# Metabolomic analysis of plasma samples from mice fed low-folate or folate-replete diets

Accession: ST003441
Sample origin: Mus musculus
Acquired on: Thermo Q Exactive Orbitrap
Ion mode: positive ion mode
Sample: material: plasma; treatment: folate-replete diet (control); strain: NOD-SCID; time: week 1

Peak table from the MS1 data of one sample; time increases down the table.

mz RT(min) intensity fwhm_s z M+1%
162.093 5.28 1.4e5 12 - -
629.547 5.28 8.8e4 28 - -
259.096 5.30 7.1e5 9 - -
219.103 5.30 5.3e5 12 - -
842.401 5.30 3.2e5 18 3 125
397.203 5.30 2.0e5 8 - -
160.097 5.30 2.0e5 19 - -
357.118 5.30 1.7e5 14 - -
841.400 5.30 1.7e5 14 - -
218.107 5.30 1.5e5 9 - -
208.108 5.30 1.3e5 15 - -
236.073 5.30 1.1e5 24 - -
213.191 5.30 9.6e4 17 - -
798.537 5.30 9.3e4 25 - -
200.097 5.30 8.5e4 8 - -
236.118 5.32 8.0e5 12 - -
241.264 5.32 6.1e5 42 - -
201.093 5.32 4.5e5 12 - -
573.314 5.32 4.1e5 33 1 41
87.175 5.32 3.2e5 19 - -
212.087 5.32 2.9e5 6 - -
398.199 5.32 2.9e5 13 - -
856.579 5.32 2.0e5 19 1 40
90.177 5.32 1.9e5 8 - -
824.555 5.32 1.8e5 15 - -
836.544 5.32 1.8e5 21 - -
92.082 5.32 1.8e5 6 - -
354.173 5.32 1.3e5 9 - -
280.136 5.32 1.2e5 14 - -
184.069 5.32 1.1e5 36 - -
123.092 5.32 1.1e5 29 - -
92.120 5.32 9.4e4 15 - -
154.086 5.32 9.2e4 8 - -
92.713 5.32 8.5e4 22 - -
114.055 5.34 5.8e5 15 - -
84.508 5.34 5.1e5 6 - -
92.046 5.34 4.2e5 49 - -
358.114 5.34 3.8e5 13 - -
214.099 5.34 3.4e5 14 - -
210.114 5.34 2.3e5 8 - -
92.007 5.34 2.2e5 42 - -
302.171 5.34 2.1e5 33 - -
135.096 5.34 1.9e5 18 - -
250.080 5.34 1.6e5 15 - -
92.732 5.34 1.4e5 9 - -
140.143 5.34 1.4e5 27 - -
145.067 5.34 1.2e5 9 - -
146.081 5.34 9.8e4 9 - -
92.785 5.34 8.3e4 9 - -
84.284 5.36 1.2e6 13 - -
836.076 5.36 1.1e6 12 - -
455.188 5.36 6.8e5 15 1 22
92.008 5.36 6.2e5 57 - -
132.102 5.36 5.0e5 5 - -
91.971 5.36 4.6e5 53 - -
132.066 5.36 3.3e5 17 - -
193.088 5.36 3.1e5 9 - -
92.639 5.36 2.3e5 9 - -
235.080 5.36 2.3e5 18 - -
621.815 5.36 1.8e5 17 - -
200.128 5.36 1.7e5 15 - -
92.602 5.36 1.5e5 18 - -
90.055 5.36 1.4e5 9 - -
123.117 5.36 1.2e5 29 - -
137.046 5.36 1.2e5 9 - -
140.118 5.36 1.1e5 22 - -
255.134 5.36 1.0e5 13 - -
215.103 5.36 9.5e4 13 - -
190.107 5.36 8.9e4 7 - -
196.170 5.36 8.4e4 31 - -
836.411 5.38 4.6e5 7 - -
439.185 5.38 2.0e5 18 - -
338.173 5.38 1.5e5 18 - -
312.128 5.38 1.3e5 6 - -
175.123 5.38 1.2e5 15 - -
286.140 5.38 1.2e5 14 - -
393.290 5.38 1.1e5 14 - -
92.822 5.38 1.1e5 13 - -
840.398 5.40 2.8e5 11 3 105
861.426 5.40 1.9e5 7 - -
445.164 5.40 1.7e5 26 - -
92.676 5.40 1.6e5 11 - -
969.655 5.40 1.3e5 13 - -
212.178 5.40 1.3e5 7 - -
314.088 5.40 1.3e5 8 - -
797.527 5.40 1.1e5 21 - -
371.315 5.40 1.0e5 12 - -
251.047 5.40 9.0e4 15 - -
143.082 5.40 8.7e4 18 - -
167.107 5.40 7.6e4 9 - -
430.302 5.42 7.5e5 32 - -
228.098 5.42 5.3e5 14 - -
144.066 5.42 2.7e5 24 - -
294.154 5.42 2.6e5 36 - -
148.097 5.42 2.3e5 17 - -
244.111 5.42 2.0e5 18 - -
237.123 5.42 1.9e5 19 - -
423.183 5.42 1.4e5 9 - -
240.142 5.42 1.3e5 32 - -
405.199 5.42 1.2e5 27 - -
135.143 5.42 1.1e5 41 - -
864.575 5.42 9.7e4 11 - -
178.086 5.42 8.8e4 22 - -
219.195 5.44 1.5e5 15 - -
126.055 5.44 1.1e5 11 - -
420.331 5.44 8.0e4 19 - -
173.117 5.44 7.6e4 14 - -
163.075 5.48 8.2e4 14 - -
257.222 5.50 8.5e4 12 - -
182.027 5.52 2.3e5 15 - -
322.847 5.52 1.5e5 18 - -
195.123 5.52 1.2e5 20 - -
875.785 5.52 1.0e5 7 - -
766.535 5.54 1.1e5 21 - -
824.555 5.56 9.7e4 16 - -
102.066 5.57 1.1e6 8 - -
84.284 5.57 7.4e5 6 - -
431.306 5.57 1.9e5 22 - -
215.035 5.57 1.3e5 14 - -
820.524 5.57 8.3e4 5 - -
336.193 5.57 8.3e4 14 - -
121.072 5.59 8.0e5 12 - -
324.845 5.61 2.0e5 30 - -
521.329 5.61 9.9e4 12 - -
371.217 5.61 8.3e4 10 - -
132.096 5.63 6.0e5 13 - -
87.062 5.63 1.6e5 43 - -
192.102 5.63 9.4e4 21 - -
83.060 5.65 4.6e5 33 - -
146.118 5.65 1.7e5 16 - -
86.075 5.65 1.6e5 17 - -
258.108 5.65 9.9e4 10 - -
84.284 5.67 9.7e5 9 - -
87.093 5.67 1.7e5 18 - -
136.062 5.67 1.0e5 18 - -
94.065 5.67 9.1e4 14 - -
804.403 5.67 8.0e4 7 - -
209.092 5.69 8.3e5 21 1 13
275.204 5.69 2.5e5 21 - -
136.076 5.69 2.1e5 27 - -
146.060 5.69 1.6e5 22 - -
235.050 5.69 1.6e5 17 - -
186.185 5.69 1.5e5 21 - -
87.286 5.69 1.3e5 9 - -
303.228 5.69 1.1e5 9 - -
140.125 5.69 9.3e4 9 - -
141.123 5.69 7.9e4 9 - -
138.116 5.71 6.2e5 20 - -
514.312 5.71 5.4e5 22 1 32
192.065 5.71 4.7e5 18 - -
133.099 5.71 3.4e5 20 - -
85.028 5.71 2.1e5 7 - -
90.177 5.71 1.6e5 17 - -
252.180 5.71 1.2e5 27 - -
231.074 5.71 9.4e4 14 - -
129.105 5.73 7.7e5 12 - -
285.217 5.75 7.1e5 22 - -
91.107 5.75 2.3e5 17 - -
284.124 5.75 1.2e5 14 - -
219.174 5.75 1.1e5 30 - -
180.146 5.75 1.0e5 13 - -
795.607 5.75 9.2e4 12 - -
172.097 5.75 8.0e4 10 - -
132.097 5.77 5.6e5 20 - -
173.128 5.77 4.2e5 20 - -
370.233 5.77 2.7e5 32 - -
84.620 5.77 2.6e5 9 - -
135.143 5.77 1.3e5 32 - -
136.108 5.77 1.2e5 20 - -
96.826 5.77 8.9e4 10 - -
132.063 5.79 2.6e5 22 - -
135.096 5.79 2.0e5 37 - -
133.108 5.79 2.0e5 8 - -
176.066 5.79 1.9e5 39 - -
87.286 5.79 1.9e5 12 - -
226.118 5.79 1.6e5 15 - -
98.096 5.79 1.3e5 28 - -
90.290 5.79 1.3e5 14 - -
188.129 5.79 7.7e4 8 - -
829.418 5.81 9.3e5 32 - -
85.028 5.81 8.5e5 6 - -
132.106 5.81 4.0e5 16 - -
303.071 5.81 1.9e5 20 - -
798.597 5.81 1.5e5 21 - -
229.118 5.81 1.4e5 24 - -
820.583 5.81 1.4e5 41 - -
186.160 5.81 1.3e5 31 - -
824.614 5.81 1.2e5 22 - -
139.087 5.81 1.1e5 14 - -
839.631 5.81 1.1e5 10 - -
100.112 5.81 9.6e4 10 - -
676.207 5.83 2.7e5 16 - -
84.620 5.83 2.6e5 13 - -
90.177 5.83 2.2e5 37 - -
841.065 5.83 2.2e5 8 - -
89.729 5.83 1.6e5 14 - -
861.088 5.83 1.4e5 16 - -
286.220 5.83 1.2e5 21 - -
92.676 5.83 1.2e5 13 - -
116.115 5.83 9.8e4 28 - -
